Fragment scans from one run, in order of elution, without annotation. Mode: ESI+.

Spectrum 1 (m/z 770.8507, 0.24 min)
80.9480 | 100%; 82.9450 | 32%; 138.9069 | 8%; 140.9036 | 5%; 196.8655 | 25%
198.8623 | 22%; 254.8236 | 29%; 256.8206 | 26%; 258.8180 | 11%; 312.7823 | 4%
314.7792 | 5%

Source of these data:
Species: Mus musculus
Instrument: Q Exactive
Preparation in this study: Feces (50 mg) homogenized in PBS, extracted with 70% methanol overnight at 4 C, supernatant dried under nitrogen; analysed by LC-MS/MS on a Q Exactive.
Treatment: mono-colonized with Peptostreptococcus magnus
Material: feces
Study: Mono-Colonized GF Reporter Mice
Keywords: Germ-free, Mouse
